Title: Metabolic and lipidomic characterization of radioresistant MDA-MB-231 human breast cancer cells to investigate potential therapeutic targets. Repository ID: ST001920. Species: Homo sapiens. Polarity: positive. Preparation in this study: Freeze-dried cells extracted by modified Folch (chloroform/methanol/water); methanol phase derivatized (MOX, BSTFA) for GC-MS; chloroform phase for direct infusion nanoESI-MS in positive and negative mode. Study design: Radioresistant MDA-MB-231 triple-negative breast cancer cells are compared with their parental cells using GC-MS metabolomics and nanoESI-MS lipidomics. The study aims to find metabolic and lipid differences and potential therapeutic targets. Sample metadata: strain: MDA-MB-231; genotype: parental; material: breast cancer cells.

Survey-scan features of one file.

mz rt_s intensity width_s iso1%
833.1 113 2.1e4 2 -
687.2 113 2.1e4 2 66
579.6 113 2.0e4 4 -
704.2 113 2.0e4 2 -
825.3 113 2.0e4 3 63
615.6 113 2.0e4 2 -
677.3 113 2.0e4 2 58
894.9 113 2.0e4 5 -
826.2 113 1.9e4 3 81
797.1 113 1.9e4 0 -
537.6 113 1.8e4 2 -
628.2 113 1.8e4 2 -
563.8 113 1.8e4 2 -
686.5 113 1.8e4 2 -
811.6 113 1.8e4 2 78
793.0 113 1.8e4 2 75
584.7 113 1.8e4 2 -
1037.1 113 1.8e4 3 -
836.3 113 1.7e4 3 72
676.5 113 1.7e4 1 -
592.1 113 1.7e4 2 -
819.5 113 3.7e4 3 58
788.9 113 3.5e4 3 -
617.1 113 3.3e4 2 -
785.1 113 3.2e4 3 -
817.2 113 3.2e4 3 -
895.9 113 3.1e4 3 57
820.4 113 3.0e4 3 82
610.0 113 2.8e4 3 -
611.4 113 2.8e4 3 -
1010.2 113 2.8e4 5 -
817.6 113 2.7e4 2 -
896.3 113 2.6e4 3 67
600.6 113 2.6e4 4 -
706.4 113 2.4e4 3 -
718.5 113 2.3e4 3 -
683.9 113 2.3e4 3 -
591.0 113 2.3e4 4 -
687.7 113 2.2e4 3 -
643.0 113 2.2e4 3 -
815.5 113 2.1e4 3 -
580.1 113 2.1e4 1 -
808.9 113 2.0e4 4 -
774.8 113 1.9e4 2 -
785.8 114 2.7e4 2 -
804.6 114 2.5e4 3 -
782.9 114 1.8e4 3 -
609.1 114 3.2e4 1 -
608.1 114 2.9e4 1 -
593.1 114 2.7e4 1 -
818.1 114 2.6e4 1 -
823.4 114 2.6e4 3 -
706.7 114 2.5e4 3 -
595.3 114 2.3e4 1 -
759.7 114 2.2e4 3 -
746.6 114 2.2e4 1 -
832.0 114 2.0e4 3 -
685.3 114 2.0e4 1 -
720.6 114 1.9e4 1 -
596.0 114 1.9e4 3 -
825.6 114 1.9e4 3 -
794.8 114 1.8e4 3 -
831.7 114 1.7e4 2 -
799.3 114 2.1e4 2 -
684.5 114 1.9e4 1 -
763.3 115 2.0e4 1 -
789.1 115 3.5e4 2 45
833.2 115 2.3e4 1 -
823.9 115 2.3e4 1 -
985.2 115 2.1e4 2 -
600.3 115 2.1e4 2 -
617.3 115 2.0e4 1 -
597.7 115 2.0e4 2 -
599.2 115 1.8e4 1 -
838.3 115 1.7e4 1 -
578.8 115 3.4e4 1 35
594.6 115 3.2e4 1 45
895.6 115 3.2e4 1 81
609.9 115 2.9e4 1 -
585.0 115 2.8e4 2 45
610.9 115 2.8e4 1 62
576.5 115 2.8e4 1 -
818.1 115 2.7e4 1 -
1169.6 115 2.6e4 1 -
816.6 115 2.6e4 1 -
610.6 115 2.5e4 1 -
720.3 115 2.5e4 1 47
800.1 115 2.5e4 1 -
608.1 115 2.4e4 1 -
1168.3 115 2.4e4 1 71
1036.1 115 2.4e4 1 60
627.0 115 2.4e4 1 -
577.6 115 2.4e4 1 -
784.2 115 2.3e4 1 -
794.6 115 2.3e4 1 59
758.0 115 2.2e4 1 -
704.5 115 2.2e4 1 54
625.2 115 2.2e4 1 64
608.4 115 2.2e4 1 -
687.9 115 2.2e4 1 52
577.0 115 2.2e4 1 -
703.6 115 2.1e4 1 -
1035.2 115 2.1e4 1 -
593.4 115 2.1e4 1 -
789.8 115 2.1e4 1 -
592.8 115 2.1e4 1 -
592.2 115 2.0e4 1 -
1168.6 115 2.0e4 1 86
596.2 115 1.9e4 1 -
598.0 115 1.9e4 1 -
631.2 115 1.9e4 1 -
616.8 115 1.9e4 1 -
593.9 115 1.9e4 1 -
815.0 115 1.9e4 1 -
627.6 115 1.8e4 1 56
706.9 115 1.8e4 1 -
1062.1 115 1.8e4 1 -
683.9 115 1.8e4 1 -
606.8 115 1.7e4 1 -
687.2 115 1.7e4 1 -
785.8 115 3.4e4 1 -
758.4 115 3.3e4 1 -
1009.3 115 3.3e4 1 -
608.8 115 3.2e4 1 -
595.0 115 3.0e4 1 -
816.9 115 2.9e4 1 -
1009.5 115 2.8e4 1 -
782.5 115 2.8e4 1 78
720.5 115 2.7e4 1 -
746.5 115 2.7e4 1 50
785.5 115 2.6e4 1 -
611.1 115 2.6e4 2 52
817.7 115 2.6e4 1 -
783.8 115 2.6e4 1 -
823.6 115 2.4e4 1 -
832.9 115 2.3e4 1 -
592.5 115 2.3e4 1 -
718.5 115 2.3e4 1 53
706.4 115 2.3e4 1 57
730.5 115 2.3e4 1 -
895.3 115 2.2e4 1 65
612.1 115 2.2e4 1 -
896.2 115 2.2e4 1 74
774.5 115 2.2e4 1 79
615.7 115 2.2e4 1 -
594.2 115 2.2e4 1 -
632.7 115 2.2e4 1 -
796.6 115 2.1e4 1 71
833.5 115 2.1e4 1 76
826.9 115 2.1e4 1 65
607.7 115 2.1e4 1 -
808.3 115 2.1e4 1 -
609.3 115 2.1e4 1 -
615.0 115 2.1e4 1 -
808.6 115 2.1e4 1 -
832.3 115 2.0e4 1 -
814.7 115 2.0e4 1 -
815.4 115 2.0e4 1 -
806.2 115 2.0e4 1 70
772.8 115 1.9e4 1 64
780.6 115 1.9e4 1 -
706.6 115 1.9e4 1 68
816.3 115 1.9e4 1 -
613.1 115 1.8e4 1 -
775.6 115 1.8e4 1 68
816.0 115 1.8e4 1 -
687.6 115 1.8e4 1 -
612.9 115 1.8e4 1 61
677.4 115 1.8e4 1 -
624.8 115 1.7e4 1 63
579.9 115 1.7e4 1 -
684.1 115 1.7e4 1 -
823.2 116 3.0e4 1 -
610.3 116 2.9e4 1 -
1009.9 116 2.8e4 1 -
817.1 116 2.6e4 1 -
759.2 116 2.6e4 1 -
789.3 116 2.5e4 1 63
595.3 116 2.5e4 1 47
810.4 116 2.3e4 1 -
1033.5 116 2.3e4 1 -
809.0 116 2.3e4 1 76
609.1 116 2.3e4 1 -
585.3 116 2.2e4 1 58
1042.2 116 2.2e4 1 74
825.0 116 2.2e4 1 82
1035.6 116 2.1e4 1 -
1055.6 116 2.1e4 0 60
824.6 116 2.0e4 1 77
798.5 116 1.9e4 1 80
825.3 116 1.9e4 1 83
1037.1 116 1.9e4 1 -
806.6 116 1.9e4 2 72
630.9 116 1.9e4 1 -
1033.7 116 1.9e4 1 -
768.5 116 1.8e4 1 -
611.9 116 1.8e4 2 -
1041.7 116 1.8e4 1 84
633.1 116 1.8e4 1 -
831.5 116 1.8e4 1 -
598.4 116 1.8e4 1 -
809.5 116 1.8e4 1 -
812.5 116 1.7e4 2 -
819.6 116 3.6e4 1 54
576.7 116 3.1e4 1 -
785.2 116 3.0e4 1 -
782.8 116 3.0e4 1 -
895.8 116 2.2e4 1 -
733.2 116 1.9e4 1 -
985.5 116 1.9e4 1 -
774.9 116 1.8e4 1 -
599.9 116 1.8e4 2 -
1039.4 116 1.8e4 2 85
598.9 116 1.8e4 2 -
984.9 116 1.7e4 1 -
1034.2 116 1.7e4 1 -
783.8 116 1.8e4 1 -
762.6 117 3.0e4 1 55
746.5 117 2.4e4 2 -
608.3 117 1.7e4 2 -
